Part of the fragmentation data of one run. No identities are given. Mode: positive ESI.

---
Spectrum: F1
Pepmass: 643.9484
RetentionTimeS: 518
MZ: [81.0296,87.0419,99.0794,117.0911,133.0847,146.1169,155.0811,157.1058,157.1197,175.1278,206.1367,322.7316,326.8224,337.0776,337.1040,342.7728,353.2287,380.2563,460.2680,461.4212,461.8424,629.9735,640.4020,640.9136,640.9587,641.4323,641.4753,641.9394,642.0161,642.4437,643.9487]
rel: [154,176,184,240,131,135,131,176,319,154,135,255,105,105,387,135,120,180,116,120,131,146,233,417,128,330,357,124,146,229,999]

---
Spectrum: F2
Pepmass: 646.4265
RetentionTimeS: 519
MZ: [81.0319,87.0406,100.0804,101.0936,115.0753,117.0870,157.1199,158.1237,171.0190,177.1174,189.0336,206.1402,208.9122,235.1650,264.1800,322.2117,337.1046,338.1112,365.1330,380.2353,415.2677,452.8777,544.2899,587.5427,623.2689,643.6061,643.9521,644.3889,644.4501,644.6365,644.7178,644.9056,646.4283]
rel: [75,28,31,20,28,41,71,31,31,26,22,85,22,40,52,32,487,22,34,20,21,21,21,25,24,65,162,22,217,41,22,21,999]

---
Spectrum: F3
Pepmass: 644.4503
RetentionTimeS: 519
MZ: [87.0415,99.0792,139.0739,157.1210,185.1104,206.1378,215.1672,233.1781,235.1593,261.7071,264.1770,291.2054,313.1985,327.0314,327.2274,337.0999,338.1044,384.1483,399.2189,594.3821,594.4228,603.4235,611.4232,628.3351,640.9028,641.4290,641.9600,642.4055,642.4795,642.5201,642.9472,644.4496]
rel: [257,528,414,714,250,999,378,207,185,221,378,214,228,278,264,378,193,214,228,193,271,350,200,250,392,728,378,243,578,342,485,749]

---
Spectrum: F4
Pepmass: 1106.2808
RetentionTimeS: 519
MZ: [87.0439,99.0801,117.0906,175.1347,186.1220,198.9695,371.2348,397.7628,447.2883,563.3738,564.3500,621.4290,679.4557,680.4576,737.4916,738.5147,795.5626,853.5797,854.5902,911.6212,912.6144,913.6349,937.6377,969.6677,970.6640,974.8818,1101.8973,1102.4154,1103.2891,1103.7046,1103.8013,1104.1718,1104.3047,1104.6779,1104.7797,1106.2744]
rel: [26,31,50,59,25,24,29,36,44,39,35,72,67,30,52,28,54,42,39,82,28,25,27,40,54,37,26,32,258,25,318,30,197,27,73,999]

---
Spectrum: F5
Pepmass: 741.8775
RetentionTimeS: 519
MZ: [81.0305,99.0803,115.0745,117.0906,157.1028,175.1302,186.1232,215.1500,291.2163,302.2082,305.8717,306.2083,325.2204,331.2262,351.2266,380.2453,389.2567,409.7689,438.7890,447.2971,467.3087,496.3253,497.3346,505.3356,525.3461,525.8504,554.3712,554.8779,563.3721,583.3909,612.9283,621.4207,679.4634,680.4603,737.5130,738.5026]
rel: [650,521,518,417,342,535,366,420,345,501,508,339,400,369,369,447,640,464,633,755,680,816,339,430,755,366,356,525,400,589,356,921,999,484,955,664]

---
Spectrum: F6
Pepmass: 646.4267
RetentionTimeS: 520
MZ: [78.0924,81.0302,87.0428,99.0791,117.0918,121.0106,157.1034,175.1324,206.1440,233.1776,235.1630,238.1480,251.1963,264.1830,273.2186,293.2030,337.0645,337.1056,338.1065,371.2391,388.7568,505.3235,525.3613,595.4227,598.1524,602.8541,611.3182,623.4233,643.4102,643.9557,644.3895,644.4473,644.6067,646.4262]
rel: [43,86,35,130,50,30,35,65,91,72,30,35,36,33,35,36,40,533,43,30,30,40,39,35,35,40,36,83,35,245,31,120,43,999]

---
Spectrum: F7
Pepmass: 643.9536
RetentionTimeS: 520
MZ: [87.0415,99.0793,117.0887,140.0694,146.0894,157.1253,161.0838,173.1121,175.1303,196.8824,197.0148,206.1381,264.1811,281.1396,337.1068,363.2608,484.6828,612.6372,623.9142,640.4062,640.9141,641.4071,641.4435,641.9307,642.4387,643.9542]
rel: [377,489,382,184,158,474,224,163,250,240,143,255,433,163,270,204,163,214,158,963,872,178,229,403,336,999]

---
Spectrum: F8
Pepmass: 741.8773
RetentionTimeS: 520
MZ: [81.0295,101.0949,117.0902,157.1241,175.1375,206.1420,233.1736,273.1885,287.1980,313.2095,342.2246,380.2437,380.7542,389.2535,409.2659,409.7643,438.2906,438.7900,447.2914,468.3111,496.3274,496.8328,505.3317,506.3331,525.3517,554.8807,563.3686,583.3863,621.4216,641.9332,679.4581,680.4684,737.4993,738.5079]
rel: [435,745,961,386,741,632,397,480,409,363,386,344,447,500,799,674,776,999,601,348,889,394,564,363,549,575,431,386,409,405,674,386,950,469]

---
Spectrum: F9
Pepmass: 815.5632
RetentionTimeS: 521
MZ: [101.0949,117.0894,157.1236,175.1312,184.0764,186.1244,233.1765,244.1615,262.1932,291.2167,326.2301,337.1040,366.1422,371.2492,389.2580,409.2704,447.2919,463.3641,498.3457,505.3350,525.3507,619.4059,663.6710,677.4359,680.4626,728.4705,728.9677,738.4934,795.5411,796.4930,812.5609,813.0844,813.5415,813.5873,813.8646,815.5619]
rel: [50,125,41,65,42,127,47,76,41,42,37,103,37,39,47,56,37,43,39,39,51,36,44,39,39,47,41,55,53,47,52,180,82,204,41,999]

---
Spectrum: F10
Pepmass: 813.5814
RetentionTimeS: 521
MZ: [99.0794,115.0748,117.0900,213.1594,233.1656,244.1643,273.1890,312.2387,325.2137,328.2807,331.2043,331.7315,332.0315,337.1055,355.1041,385.8651,385.9956,389.2543,389.7646,409.7656,447.2881,465.3475,467.3038,621.4108,698.9871,728.4770,738.5110,753.6021,770.6729,777.5415,794.1422,796.5763,811.6106,812.0619,813.5927]
rel: [284,251,999,200,767,535,342,277,213,226,335,206,219,412,213,206,193,226,193,470,297,303,329,193,239,200,245,187,213,200,232,284,271,354,722]

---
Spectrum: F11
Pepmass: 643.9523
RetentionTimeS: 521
MZ: [81.0287,87.0392,142.9488,164.1135,186.1253,206.1294,233.1781,238.2606,262.2530,316.2049,337.1040,351.7331,365.1503,376.1857,387.2293,391.3042,560.4727,563.3712,578.9451,594.9225,617.4120,623.9333,640.4042,640.7798,640.8871,640.9260,641.3387,641.4355,641.7612,641.9172,641.9769,642.4471,643.9546]
rel: [197,237,197,254,270,246,205,229,213,205,483,287,262,246,311,213,303,303,197,254,221,237,762,205,745,819,524,450,262,426,229,622,999]

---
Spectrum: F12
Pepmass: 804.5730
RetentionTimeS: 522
MZ: [77.0809,79.0653,87.0428,99.0779,101.0972,117.0897,133.0881,157.1206,166.1172,175.1332,186.1259,205.0347,215.1429,233.1744,242.1716,244.1628,273.1845,292.2198,299.7310,302.1851,308.2430,331.7372,371.2427,386.8087,389.2553,407.3157,409.2667,476.8439,502.2611,519.3123,744.1545,744.8493,745.8336,802.0250,802.2025,802.5533]
rel: [111,118,198,182,363,999,158,215,108,616,572,108,195,602,104,141,367,121,138,111,141,158,235,131,148,161,108,121,124,114,118,239,138,192,242,178]

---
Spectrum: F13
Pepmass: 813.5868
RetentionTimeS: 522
MZ: [117.0905,157.1178,175.1339,176.1359,184.0786,186.1257,215.1501,233.1586,233.1797,242.2825,248.1613,291.2169,302.2155,304.2215,313.1975,337.0986,363.9200,383.2726,409.7769,417.2609,525.8638,533.3121,554.3857,554.8760,584.3946,804.5888,805.0720,809.5717,810.5974,811.1022,813.5871]
rel: [300,179,686,215,175,614,323,166,233,157,211,193,188,309,179,363,166,170,157,179,161,161,157,264,211,264,246,175,282,166,999]

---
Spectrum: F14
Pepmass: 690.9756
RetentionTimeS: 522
MZ: [80.9469,87.0428,95.0809,99.0820,117.0873,157.1218,175.1268,180.1001,184.9818,186.1237,201.1171,207.0397,229.1557,236.1512,293.7046,295.1868,331.2413,337.0837,353.3541,365.1527,371.1696,381.1085,386.0891,550.5128,611.9039,621.4147,638.1797,661.4619,681.4801,687.4444,687.9975,688.4836,689.4529,690.9778]
rel: [86,359,128,152,211,601,100,107,114,131,114,114,173,107,86,90,142,97,100,124,100,93,100,162,100,155,111,97,86,294,301,453,508,999]

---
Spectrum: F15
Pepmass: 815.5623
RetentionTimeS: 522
MZ: [81.0291,81.0710,117.0902,118.0953,157.1195,175.1331,186.1262,215.1443,233.1734,244.1328,244.1676,273.1911,313.1969,337.1031,349.2574,363.9184,389.2586,438.2876,467.3253,525.3490,554.3799,554.8741,583.3977,622.4338,727.4116,737.5013,756.9884,795.5469,804.5747,805.0706,812.5867,813.0789,813.5872,815.5625]
rel: [26,28,36,18,18,51,33,25,23,16,25,26,21,58,18,16,22,17,18,16,31,16,17,19,16,22,18,34,28,23,20,196,234,999]

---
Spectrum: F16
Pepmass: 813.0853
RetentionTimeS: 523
MZ: [81.0294,99.0777,117.0912,118.0916,131.0336,157.0777,175.1327,186.1237,200.1278,215.1481,233.1696,243.2945,244.1668,255.1573,273.1873,302.2086,302.7022,337.1027,365.1389,371.2428,389.2488,390.2602,421.9638,447.2954,467.8061,717.2197,727.4794,745.1756,784.7212,795.5406,811.1136,813.0797]
rel: [263,126,744,132,140,146,238,260,117,361,172,229,226,160,203,232,114,157,126,166,157,129,132,137,137,123,149,132,117,217,149,999]

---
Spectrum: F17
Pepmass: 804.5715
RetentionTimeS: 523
MZ: [81.0305,87.0420,99.0790,101.0937,115.0762,117.0025,117.0898,118.0953,133.0859,157.1194,159.1444,166.1280,175.1329,186.1234,204.1562,215.1398,233.1744,244.1632,264.1825,273.1465,273.1884,281.8471,284.7954,291.2117,302.2093,302.7027,331.2316,351.2285,415.3036,500.3770,505.3231,563.3947,745.1810,745.5150,763.9879,802.5590]
rel: [176,101,107,137,103,77,999,115,105,73,89,161,636,218,75,222,466,127,143,109,196,71,67,196,105,73,95,67,67,73,101,89,133,135,69,69]

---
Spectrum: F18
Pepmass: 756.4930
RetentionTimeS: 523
MZ: [81.0321,87.0452,108.0737,117.0886,155.0388,157.1227,186.1242,203.1281,215.1519,222.1342,229.1364,233.1764,244.0124,255.1558,258.1649,273.1996,305.8625,316.7015,337.1041,338.1075,365.1412,380.7448,438.7836,456.8343,487.3234,591.3735,612.7859,734.4970,754.0205,754.1769,754.5251,754.9687,756.4973]
rel: [32,139,28,56,33,36,41,61,34,28,42,47,37,32,41,37,29,39,182,52,37,35,29,32,30,30,27,31,286,45,120,37,999]

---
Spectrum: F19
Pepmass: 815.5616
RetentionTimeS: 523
MZ: [81.0286,87.0431,99.0789,117.0902,118.0885,157.1041,173.1207,175.1329,186.1259,233.1745,244.1691,271.1512,273.1836,293.8416,305.8742,313.2007,331.2209,337.1047,447.2975,496.3281,521.8399,583.4138,583.9051,621.4125,679.4663,728.4840,737.5076,795.5403,804.5797,811.6150,812.5619,812.6041,813.0898,813.4779,813.5880,815.5624]
rel: [12,30,27,80,9,11,10,15,18,30,23,11,39,10,23,13,11,10,21,11,10,12,11,11,13,17,10,17,11,10,12,13,179,13,150,999]

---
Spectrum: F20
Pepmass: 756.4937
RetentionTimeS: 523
MZ: [81.0294,87.0432,88.0473,101.0932,118.0900,145.0839,184.0691,203.1309,229.1427,230.1366,258.1604,267.1679,273.1875,305.8718,313.1967,337.1071,338.1104,341.1944,365.1294,467.3079,467.7994,533.3189,573.0288,583.9005,648.6446,651.0544,698.5321,707.4882,733.4938,734.4955,738.5079,753.2014,754.0167,754.5203,756.4957]
rel: [39,242,37,18,17,24,27,28,26,18,23,18,18,30,31,129,19,20,30,24,18,31,17,18,18,18,18,20,43,20,17,17,292,237,999]

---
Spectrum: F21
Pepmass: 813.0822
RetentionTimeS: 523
MZ: [81.0345,87.0460,117.0890,137.1059,175.1330,186.1208,215.1435,233.1736,244.1720,302.2108,305.8714,331.2394,337.1079,388.2313,390.2640,441.3184,505.3399,525.8312,555.3797,563.3747,621.4090,679.4632,737.5112,795.5381,796.5560,805.0721,809.5165,811.1123,813.0902]
rel: [102,76,400,99,393,192,92,244,167,122,89,79,225,69,87,76,127,81,69,130,125,69,125,84,69,97,69,107,999]

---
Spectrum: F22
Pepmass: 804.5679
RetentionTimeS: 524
MZ: [81.0291,87.0430,99.0795,101.0945,115.0732,117.0902,118.0947,157.1026,166.1273,175.1326,176.1367,186.1229,215.1425,233.1745,244.1701,245.1732,262.2007,264.1844,271.2141,273.1838,291.2115,302.2013,313.1981,331.2257,337.1065,349.2605,351.2423,447.2945,465.7057,493.5355,545.3611,679.4653,744.8491,746.5211,793.5251,804.5717]
rel: [143,110,165,76,97,999,133,87,95,819,161,283,295,423,207,66,77,112,82,285,91,104,67,89,82,115,63,95,71,61,81,61,86,63,63,84]

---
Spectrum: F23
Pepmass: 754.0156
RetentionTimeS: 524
MZ: [87.0434,101.0946,117.0901,166.0514,175.1353,185.1202,203.1278,229.1387,251.1927,258.1406,258.1654,316.2119,331.2181,337.1040,341.2003,349.2567,355.2532,365.1418,379.2353,389.2543,417.2463,493.2616,704.9599,733.4861,733.9996,734.4997,735.4843,750.4990,751.5409,752.0367,754.0139]
rel: [664,101,141,86,104,74,157,88,78,120,101,81,85,240,76,78,97,187,99,81,83,74,95,184,168,74,127,187,443,344,999]

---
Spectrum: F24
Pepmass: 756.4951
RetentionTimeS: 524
MZ: [81.0302,87.0435,117.0890,168.0595,200.1211,203.1293,215.1479,229.1419,233.1725,244.1719,258.1691,287.1938,302.2063,337.1069,338.1055,341.1923,365.1387,502.8385,649.4149,704.4666,715.5465,733.4888,734.0118,734.4868,752.5349,753.4354,754.0140,754.3545,754.5169,754.8354,756.4948]
rel: [33,153,21,12,43,38,24,16,14,12,19,23,13,112,22,14,14,13,15,13,14,28,15,13,24,16,386,16,314,13,999]

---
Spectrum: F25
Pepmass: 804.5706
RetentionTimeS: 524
MZ: [87.0417,99.0791,115.0734,117.0913,118.0933,157.1194,173.1183,175.1108,175.1336,176.1345,186.1243,195.1500,215.1455,216.1509,233.1740,234.1746,244.1660,270.7024,273.1870,291.2178,302.2075,313.1969,320.2395,331.2108,349.2617,360.2502,389.2482,429.2718,447.3001,738.5111,744.8381,745.5129,745.8648,795.5383,796.5427,801.8933]
rel: [79,127,157,999,129,74,72,78,625,77,287,77,403,71,383,69,266,84,341,300,196,82,84,102,74,75,123,87,108,66,170,108,72,71,82,92]

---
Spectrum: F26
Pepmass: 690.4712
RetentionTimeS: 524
MZ: [99.0783,101.0602,115.0850,157.1250,176.1383,185.1170,206.1383,215.1466,229.1407,233.1728,242.2851,262.1082,264.1819,265.1841,276.1499,293.1971,296.2041,348.2197,429.2742,542.1000,622.2436,672.9131,687.4442,687.9948,688.5055,690.4742]
rel: [30,44,23,28,30,23,72,34,36,52,29,25,22,27,25,46,30,23,31,22,22,33,39,118,173,999]

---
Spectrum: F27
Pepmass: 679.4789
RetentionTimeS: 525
MZ: [81.0298,99.0801,117.0891,157.1212,158.1274,177.1198,206.1370,234.1795,235.1602,322.2246,337.1057,338.1081,365.1366,366.1384,367.1428,380.2505,409.2773,429.2758,676.4648,676.5429,677.4119]
rel: [46,101,68,122,54,62,68,34,41,47,392,134,999,274,38,34,32,33,38,49,218]

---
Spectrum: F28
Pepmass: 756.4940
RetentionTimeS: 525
MZ: [81.0302,87.0423,115.0737,117.0854,157.1217,175.1332,200.1228,203.1266,229.1429,258.1614,302.2047,337.1031,364.2491,365.1380,389.2685,417.2522,467.3013,603.4128,704.4841,705.4694,707.4604,733.4885,733.9924,734.4924,752.5445,753.9159,754.0138,754.1945,754.5139,754.8622,754.9180,756.4925]
rel: [18,108,22,23,21,13,42,23,40,29,13,64,17,21,13,12,13,15,12,15,12,40,38,22,19,16,339,17,243,26,16,999]

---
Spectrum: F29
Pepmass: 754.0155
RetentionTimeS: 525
MZ: [81.0290,87.0425,99.0822,101.0908,117.0906,175.1329,186.1182,200.1196,203.1258,215.1439,233.1682,258.1646,271.1565,337.1035,365.1339,417.2396,436.3022,704.4728,710.4951,733.4893,733.9313,733.9910,734.4949,750.1542,750.8444,751.5450,752.0403,754.0139]
rel: [100,626,82,62,154,131,51,88,129,51,56,87,59,260,53,74,56,86,52,228,52,129,105,57,68,230,144,999]

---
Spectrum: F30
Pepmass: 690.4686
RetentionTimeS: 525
MZ: [81.0301,99.0606,99.0788,117.0904,157.1240,172.0691,175.1343,186.1241,206.1414,229.1481,235.1103,235.1566,265.1839,293.1981,322.7216,389.2622,411.2744,447.2890,524.4243,545.2607,611.9199,661.5027,672.5350,686.8232,687.8530,687.9980,688.4235,688.4925,690.4731]
rel: [51,23,81,52,44,22,25,66,34,46,21,27,21,21,25,61,24,48,23,21,26,26,22,30,27,99,32,52,999]

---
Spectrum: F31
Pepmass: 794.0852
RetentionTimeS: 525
MZ: [79.0639,87.0399,99.0758,102.0933,115.0756,117.0891,121.0289,157.1216,175.1322,176.1368,190.9023,204.1509,215.1311,233.1747,234.1833,252.1850,262.1584,262.2068,284.8033,291.2116,295.1310,327.0809,337.0941,339.3496,349.2593,386.2272,407.3081,421.9420,483.3525,496.1788,541.4015,635.8942,648.4648,773.8265,791.5352,791.5822]
rel: [68,93,136,97,216,999,64,58,890,91,68,179,56,651,60,64,68,66,60,181,60,60,111,58,146,72,97,62,74,64,60,58,60,68,101,66]

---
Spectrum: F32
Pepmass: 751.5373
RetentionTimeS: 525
MZ: [87.0428,117.0908,157.1249,175.1333,200.1238,203.1277,222.1362,229.1484,255.1611,258.1605,273.1882,283.1931,331.2480,337.1041,365.1379,367.2248,371.2419,447.2955,619.3944,680.4558,704.4728,710.4883,733.4868,747.5149,748.5007,749.5225,749.8213,751.5410]
rel: [999,188,104,160,197,285,127,162,97,123,172,100,100,276,95,90,181,125,111,111,104,179,162,100,104,125,137,248]

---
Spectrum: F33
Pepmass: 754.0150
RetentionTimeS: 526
MZ: [81.0286,87.0430,99.0787,101.0951,108.0844,117.0927,175.1308,200.1221,203.1282,229.1402,233.1747,273.1940,287.1864,337.1070,365.1390,371.2375,417.2342,438.7952,505.3289,528.3453,679.4645,704.4794,733.4805,734.4751,734.5080,750.5031,751.1751,751.5321,752.0401,754.0157]
rel: [45,521,103,62,48,77,40,73,147,115,64,40,154,127,94,49,67,51,39,37,45,46,135,46,43,76,43,215,105,999]

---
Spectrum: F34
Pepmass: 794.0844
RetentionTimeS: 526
MZ: [87.0502,87.0750,99.0752,108.0844,115.0744,117.0898,118.0963,121.0280,129.8693,146.1094,165.1247,175.1312,176.1363,198.0561,204.1579,216.9260,227.0659,233.1747,234.1767,242.2901,262.1936,283.0964,291.2119,291.7136,320.2193,337.1175,367.2193,455.2707,687.9833,698.5263,744.8524,747.4860,752.9989,756.9839,791.5025,791.6275]
rel: [96,75,101,83,164,999,104,94,91,172,125,903,99,88,198,83,78,500,208,104,143,78,307,78,81,138,83,81,81,99,96,229,81,109,81,86]

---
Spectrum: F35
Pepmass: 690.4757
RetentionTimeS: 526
MZ: [81.0318,81.0637,87.0419,99.0785,101.0941,117.0814,157.1251,190.9059,205.1025,206.1419,209.0725,215.1510,227.1276,233.1864,235.1691,293.2043,297.0764,337.0989,371.2333,377.1909,389.2538,412.2846,450.1869,603.3813,681.5183,687.9473,687.9938,688.2014,688.4924,690.4732]
rel: [37,56,47,40,63,52,69,39,63,38,38,37,37,39,62,52,43,83,49,40,40,39,44,50,45,55,128,43,51,999]

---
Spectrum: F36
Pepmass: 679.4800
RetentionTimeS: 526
MZ: [99.0788,108.0863,117.0875,157.1240,337.1025,338.1075,365.0654,365.1349,366.1382,675.9591,676.4493,677.4078]
rel: [52,31,30,39,593,89,42,999,206,82,90,136]

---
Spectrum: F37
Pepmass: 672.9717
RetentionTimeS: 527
MZ: [75.0331,87.0426,99.0796,100.0771,101.0944,107.9676,132.0969,157.1216,175.1415,176.1376,177.1277,195.1014,203.1294,206.1389,215.1667,216.1663,236.1562,274.1996,362.0204,389.2986,395.9041,460.6541,485.2940,565.4030,640.4728,669.4368,669.9326,670.4485,670.9465,671.1231,672.9772]
rel: [111,133,102,120,139,80,105,349,96,89,96,99,83,160,259,92,102,92,83,102,136,105,123,111,89,617,426,999,299,133,663]

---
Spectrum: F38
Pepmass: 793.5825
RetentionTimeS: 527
MZ: [83.0823,115.0730,117.0901,137.1112,146.1118,167.0639,175.1333,204.1556,215.1522,217.1443,231.1582,233.1756,233.2350,242.2753,244.1604,245.0365,249.0364,250.2600,258.9970,291.2167,291.7357,312.2351,349.2531,365.1342,379.2399,407.3080,465.3455,608.4986,745.5059,749.4904,756.4748,768.8505,789.4639,790.5331,790.6148,791.5244]
rel: [100,183,999,97,263,92,856,223,103,100,97,776,106,92,97,112,89,89,115,103,109,94,272,152,120,183,155,92,180,92,152,103,109,255,117,97]

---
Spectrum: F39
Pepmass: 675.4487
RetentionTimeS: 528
MZ: [117.0898,157.1188,206.1395,215.1644,233.1740,235.1567,264.1873,283.0942,307.9613,337.0629,337.1053,338.1066,365.0669,365.1358,366.1264,402.9489,527.3487,594.1489,648.7724,649.2885,652.9376,668.3708,672.4459,672.7130,672.9688,673.4744,675.4512]
rel: [57,107,91,38,115,50,48,37,45,35,443,30,30,999,36,38,34,30,32,31,30,32,30,34,169,213,858]

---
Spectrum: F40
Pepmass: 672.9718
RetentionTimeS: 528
MZ: [81.0328,87.0430,88.0460,99.0776,117.0768,133.0830,215.1609,235.1646,255.1221,273.0045,278.6924,293.7080,312.3264,322.7308,331.2450,332.2412,349.2570,365.1364,371.2393,377.2386,429.2819,448.3234,594.9113,631.4058,647.5314,652.9111,669.3630,669.4386,669.9381,670.4467,670.4984,670.9660,671.4575,672.9747]
rel: [265,279,133,341,156,142,279,213,232,156,204,151,151,189,137,161,260,606,142,166,166,147,133,189,147,133,151,672,966,895,478,719,331,999]

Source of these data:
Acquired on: maXis
Study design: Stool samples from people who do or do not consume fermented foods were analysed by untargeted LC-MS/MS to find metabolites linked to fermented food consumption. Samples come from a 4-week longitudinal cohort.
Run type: blank
Dataset: Danone fermentation study
